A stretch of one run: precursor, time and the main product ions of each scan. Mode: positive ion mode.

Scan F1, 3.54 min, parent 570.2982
- big peaks, above 50% of base peak: 184.073
- mid-size peaks, 15-50%: 568.307 491.134 465.268 420.196 406.218 401.053 399.192 326.140 321.949 241.075 223.061 199.057 185.067

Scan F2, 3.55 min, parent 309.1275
- big peaks, above 50% of base peak: 309.131
- small peaks, below 15%: 307.151 301.191 265.091 253.105 249.143 247.086 215.144 207.083 188.076 185.084 149.055 112.122 111.083

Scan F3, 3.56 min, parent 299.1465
- big peaks, above 50% of base peak: 299.145
- small peaks, below 15%: 221.097 220.076 213.095 212.096 210.100 194.074 184.072 148.055 139.113 111.114 99.041 95.084 85.059

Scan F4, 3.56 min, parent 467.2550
- big peaks, above 50% of base peak: 467.262 465.249
- mid-size peaks, 15-50%: 435.195 419.195 413.257 411.223 319.229 280.104 267.123 261.107 237.125 211.074 209.112 164.023

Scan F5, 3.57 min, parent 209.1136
- big peaks, above 50% of base peak: 209.114 149.059 133.099
- mid-size peaks, 15-50%: 192.149 191.142 165.130 151.095 137.097 135.117 135.079 134.101 127.099 109.052 107.082

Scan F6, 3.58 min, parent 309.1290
- big peaks, above 50% of base peak: 309.130
- mid-size peaks, 15-50%: 300.690 247.083 155.104 109.100 95.087
- small peaks, below 15%: 307.166 220.168 194.091 171.112 145.103 144.008 137.092 125.099

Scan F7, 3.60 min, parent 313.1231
- big peaks, above 50% of base peak: 313.125 117.090
- mid-size peaks, 15-50%: 311.140 294.219 293.212 267.165 267.135 237.104 193.048 183.100 150.063 149.061 148.829 117.994

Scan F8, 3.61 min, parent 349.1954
- big peaks, above 50% of base peak: 349.197
- small peaks, below 15%: 347.181 331.187 329.110 313.161 305.199 280.077 277.069 207.137 195.101 177.058 176.034 147.080 144.084

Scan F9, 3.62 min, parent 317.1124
- big peaks, above 50% of base peak: 317.114 185.038 107.049
- mid-size peaks, 15-50%: 310.071 299.188 291.037 283.174 260.102 249.026 201.004 194.041 133.050 125.092 115.036

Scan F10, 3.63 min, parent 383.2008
- big peaks, above 50% of base peak: 383.203
- mid-size peaks, 15-50%: 381.189 365.187 363.189 345.949 344.169 224.983 199.040 182.093 171.088 167.013 145.099 123.038 95.048

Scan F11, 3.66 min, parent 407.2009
- big peaks, above 50% of base peak: 407.203
- mid-size peaks, 15-50%: 405.186 389.196 251.126
- small peaks, below 15%: 363.138 353.210 350.223 316.116 309.172 295.060 252.132 189.120 167.106 131.084

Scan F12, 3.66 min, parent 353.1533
- big peaks, above 50% of base peak: 351.216
- mid-size peaks, 15-50%: 351.158 336.182 293.172 211.131 193.215 188.117 175.111 167.103 136.125 135.056 125.067 101.060 99.044

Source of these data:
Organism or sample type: Homo sapiens
Acquired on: maXis
Preparation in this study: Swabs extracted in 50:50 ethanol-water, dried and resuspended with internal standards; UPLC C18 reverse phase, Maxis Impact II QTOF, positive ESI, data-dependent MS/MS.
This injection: method: reverse phase C18, positive ESI, Maxis Impact II; material: skin swab, armpit; clinical group: healthy; time: Week 4
Data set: Lululemon clothes study
